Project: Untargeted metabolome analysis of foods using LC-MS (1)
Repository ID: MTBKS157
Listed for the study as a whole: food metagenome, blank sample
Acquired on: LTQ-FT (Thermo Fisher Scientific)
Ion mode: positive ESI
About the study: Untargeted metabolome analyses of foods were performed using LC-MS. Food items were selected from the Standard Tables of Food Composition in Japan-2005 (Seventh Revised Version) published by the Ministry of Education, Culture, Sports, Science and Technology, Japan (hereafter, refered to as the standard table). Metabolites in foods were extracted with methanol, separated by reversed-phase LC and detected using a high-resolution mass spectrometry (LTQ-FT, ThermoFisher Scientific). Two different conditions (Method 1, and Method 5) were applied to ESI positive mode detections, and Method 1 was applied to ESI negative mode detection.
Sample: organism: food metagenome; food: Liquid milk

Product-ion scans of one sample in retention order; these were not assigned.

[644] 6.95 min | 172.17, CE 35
peak_list = [(127.043,3),(130.897,100),(144.116,9),(148.990,11),(150.887,7)]

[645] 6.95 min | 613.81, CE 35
peak_list = [(402.258,85),(559.186,100),(564.600,20),(568.137,40)]

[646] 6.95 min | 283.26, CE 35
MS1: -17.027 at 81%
peak_list = [(94.968,12),(109.109,17),(121.092,15),(135.114,26),(165.125,14),(168.816,16),(191.142,16),(198.883,19),(205.079,13),(213.222,19),(236.973,43),(241.750,68),(247.222,100),(259.932,11)]

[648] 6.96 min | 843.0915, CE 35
peak_list = [(512.961,100),(806.705,35)]

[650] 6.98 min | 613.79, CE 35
peak_list = [(286.182,11),(605.039,100)]

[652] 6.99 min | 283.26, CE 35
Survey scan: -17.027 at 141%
peak_list = [(124.997,17),(129.090,21),(149.181,14),(186.877,8),(198.993,41),(223.118,21),(224.930,18),(228.825,15),(242.061,21),(247.193,76),(265.056,100)]

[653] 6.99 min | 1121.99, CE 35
peak_list = [(646.284,4),(678.212,5),(746.137,5),(759.426,6),(766.250,14),(778.227,14),(779.087,5),(859.136,6),(878.063,14),(890.076,38),(891.291,6),(970.114,13),(990.266,100),(991.210,21)]

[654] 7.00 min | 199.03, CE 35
peak_list = [(81.025,7),(83.030,14),(96.892,6),(100.046,6),(107.105,7),(110.960,20),(114.131,11),(120.956,5),(127.900,7),(135.016,4),(157.938,100),(163.076,6),(171.067,6),(181.175,17)]

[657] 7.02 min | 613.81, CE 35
peak_list = [(361.444,37),(568.098,19),(592.987,85),(596.412,100)]

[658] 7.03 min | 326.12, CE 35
peak_list = [(162.943,7),(164.059,7),(182.964,4),(229.202,11),(233.099,12),(260.085,46),(268.086,32),(269.134,97),(270.179,100),(272.204,12),(290.364,4),(290.987,7),(302.286,7),(307.924,7)]

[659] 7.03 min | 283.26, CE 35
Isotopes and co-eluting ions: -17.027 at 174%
peak_list = [(97.080,9),(108.942,6),(124.956,5),(135.103,5),(137.015,4),(163.210,11),(179.012,8),(212.988,4),(227.077,4),(229.149,8),(231.027,6),(241.859,13),(247.120,76),(265.143,100)]

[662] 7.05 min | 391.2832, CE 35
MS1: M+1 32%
peak_list = [(148.953,100),(167.118,18),(167.996,55),(261.772,82),(279.124,49),(279.743,29),(345.960,44),(369.078,23)]

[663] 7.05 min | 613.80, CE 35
peak_list = [(550.330,100)]

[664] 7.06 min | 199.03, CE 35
peak_list = [(71.026,4),(71.967,3),(80.978,5),(83.086,6),(96.971,16),(99.950,4),(111.059,13),(114.118,3),(121.090,7),(124.986,3),(135.015,4),(157.925,100),(163.144,5),(181.021,13)]

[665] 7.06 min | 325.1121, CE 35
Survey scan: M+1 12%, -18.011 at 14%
peak_list = [(183.074,3),(214.837,5),(216.856,3),(228.911,6),(254.143,5),(268.178,17),(269.274,100),(270.229,60),(280.066,3),(280.723,3),(284.997,5),(289.991,52),(309.086,4)]

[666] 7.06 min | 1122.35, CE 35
peak_list = [(511.164,6),(554.985,26),(557.868,13),(666.330,12),(765.806,8),(778.217,8),(779.151,11),(857.830,17),(890.835,34),(969.868,20),(989.922,100)]

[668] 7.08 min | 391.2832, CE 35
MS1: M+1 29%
peak_list = [(113.883,11),(148.955,100),(150.109,43),(167.013,19),(261.143,36),(261.979,31),(279.010,13),(279.881,83),(292.185,25),(315.723,6),(328.672,35),(351.027,12),(368.756,6),(380.430,26)]

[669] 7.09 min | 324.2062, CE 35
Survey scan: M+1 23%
peak_list = [(126.987,2),(184.094,2),(211.144,2),(212.154,5),(213.079,5),(228.066,2),(253.079,4),(258.762,5),(268.327,14),(269.283,100),(271.149,11),(288.930,45)]

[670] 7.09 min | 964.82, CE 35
peak_list = [(902.505,100)]

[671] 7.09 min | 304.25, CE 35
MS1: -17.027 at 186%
peak_list = [(182.032,5),(215.082,3),(218.964,4),(241.190,4),(254.725,3),(257.922,14),(258.933,8),(260.189,4),(262.790,100),(263.794,27),(280.899,20),(287.090,26),(292.168,19),(295.115,9)]

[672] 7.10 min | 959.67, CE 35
peak_list = [(860.300,100)]

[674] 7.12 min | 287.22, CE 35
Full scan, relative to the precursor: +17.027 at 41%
peak_list = [(199.976,14),(221.147,14),(223.097,63),(227.150,20),(245.960,100),(251.171,26),(255.028,20),(258.996,13),(269.126,45),(272.929,13)]

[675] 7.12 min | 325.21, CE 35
peak_list = [(127.073,4),(191.222,4),(210.924,2),(243.022,2),(252.977,6),(255.117,3),(268.171,27),(269.207,100),(271.035,8),(289.084,36),(307.021,3)]

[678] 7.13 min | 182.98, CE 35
peak_list = [(141.919,100)]

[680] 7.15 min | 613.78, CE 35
peak_list = [(348.840,100)]

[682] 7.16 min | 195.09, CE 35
peak_list = [(133.258,20),(137.988,100),(153.883,40),(176.776,53)]

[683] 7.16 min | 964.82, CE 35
peak_list = [(687.973,100)]

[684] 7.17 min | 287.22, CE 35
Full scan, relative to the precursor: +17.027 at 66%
peak_list = [(197.164,68),(198.876,100),(251.143,14),(269.135,89)]

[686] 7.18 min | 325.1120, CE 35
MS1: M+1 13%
peak_list = [(145.006,2),(212.082,3),(213.087,2),(258.991,4),(268.207,100),(269.194,73),(271.131,6),(289.072,19),(307.188,3)]

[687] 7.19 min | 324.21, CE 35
peak_list = [(268.223,100)]

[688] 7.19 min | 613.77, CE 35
peak_list = [(288.261,25),(299.520,20),(496.726,100)]

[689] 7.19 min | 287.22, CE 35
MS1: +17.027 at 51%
peak_list = [(98.892,17),(124.843,26),(189.125,26),(193.144,30),(241.051,57),(258.743,27),(269.107,35),(270.042,100),(280.028,35)]

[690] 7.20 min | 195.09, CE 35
peak_list = [(88.983,5),(133.042,8),(138.055,100),(153.982,13),(163.041,3),(167.135,13),(177.021,11)]

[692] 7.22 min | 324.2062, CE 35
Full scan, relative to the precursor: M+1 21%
peak_list = [(212.114,5),(268.161,100)]

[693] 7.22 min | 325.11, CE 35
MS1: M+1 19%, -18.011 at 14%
peak_list = [(126.874,3),(162.935,5),(212.107,3),(213.063,5),(253.005,4),(259.036,5),(268.149,60),(269.227,100),(271.092,9),(279.177,2),(288.930,50),(307.149,9)]

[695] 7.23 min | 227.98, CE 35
peak_list = [(186.992,100)]

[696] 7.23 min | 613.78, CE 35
peak_list = [(497.306,14),(505.227,100),(554.321,17)]

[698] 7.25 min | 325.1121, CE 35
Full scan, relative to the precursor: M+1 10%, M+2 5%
peak_list = [(127.045,2),(162.844,6),(193.060,4),(213.048,4),(217.024,3),(225.050,3),(253.292,11),(258.976,3),(268.157,67),(269.264,100),(271.117,18),(288.753,66),(294.301,3),(306.760,7)]

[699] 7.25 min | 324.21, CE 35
peak_list = [(211.966,4),(268.226,100)]

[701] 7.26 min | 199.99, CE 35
peak_list = [(158.967,100),(182.147,5)]

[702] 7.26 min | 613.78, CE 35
peak_list = [(551.217,29),(553.884,100)]

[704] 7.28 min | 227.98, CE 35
peak_list = [(130.164,2),(186.994,100),(200.148,2)]

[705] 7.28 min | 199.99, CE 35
peak_list = [(158.868,100),(191.022,2)]

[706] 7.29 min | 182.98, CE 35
peak_list = [(141.939,100),(159.849,3)]

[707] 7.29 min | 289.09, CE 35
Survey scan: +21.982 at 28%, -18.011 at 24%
peak_list = [(126.969,61),(175.175,9),(199.068,26),(223.090,24),(224.751,10),(242.861,100),(247.917,57),(248.977,18),(253.224,45),(271.144,84)]

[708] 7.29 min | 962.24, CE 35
peak_list = [(578.294,79),(798.215,100)]

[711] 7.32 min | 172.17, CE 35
peak_list = [(89.029,3),(94.064,2),(113.278,4),(130.924,100)]

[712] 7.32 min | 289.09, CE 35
peak_list = [(99.073,46),(126.961,22),(186.894,16),(229.033,5),(243.062,21),(248.129,10),(253.092,15),(261.316,6),(271.144,100)]

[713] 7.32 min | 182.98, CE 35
peak_list = [(141.921,100),(165.181,2),(174.137,5)]

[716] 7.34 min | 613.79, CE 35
peak_list = [(369.433,16),(413.443,14),(437.807,35),(513.000,26),(598.736,100)]

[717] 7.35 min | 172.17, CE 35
peak_list = [(112.801,3),(125.821,4),(130.948,100),(143.563,5),(149.268,7),(153.840,24)]

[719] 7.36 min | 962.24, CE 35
peak_list = [(413.314,13),(676.441,100)]

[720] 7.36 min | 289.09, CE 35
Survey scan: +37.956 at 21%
peak_list = [(89.029,3),(127.001,33),(144.881,3),(171.147,10),(186.891,9),(222.830,3),(243.023,3),(245.140,5),(247.898,3),(253.018,37),(265.847,3),(271.103,100)]

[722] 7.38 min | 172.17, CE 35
peak_list = [(77.862,2),(89.949,5),(113.215,4),(115.634,4),(130.908,100),(151.524,10)]

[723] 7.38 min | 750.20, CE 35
peak_list = [(563.618,100)]

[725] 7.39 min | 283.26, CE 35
peak_list = [(151.113,12),(165.102,9),(195.219,28),(227.054,7),(237.046,20),(242.097,8),(253.735,4),(265.215,100)]

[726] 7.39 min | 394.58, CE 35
peak_list = [(138.681,30),(139.328,57),(233.957,38),(282.401,98),(353.758,51),(363.665,100)]

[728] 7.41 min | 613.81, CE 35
peak_list = [(495.987,100)]

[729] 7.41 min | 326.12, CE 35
peak_list = [(233.073,23),(269.254,100),(270.267,43),(287.054,41),(289.750,83),(308.178,64),(309.159,30)]

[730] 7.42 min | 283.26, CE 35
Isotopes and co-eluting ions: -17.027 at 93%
peak_list = [(110.912,6),(133.104,9),(135.168,32),(142.982,7),(183.079,5),(185.112,6),(200.905,9),(212.821,16),(223.251,6),(224.960,5),(233.218,21),(241.967,45),(247.191,59),(265.028,100)]
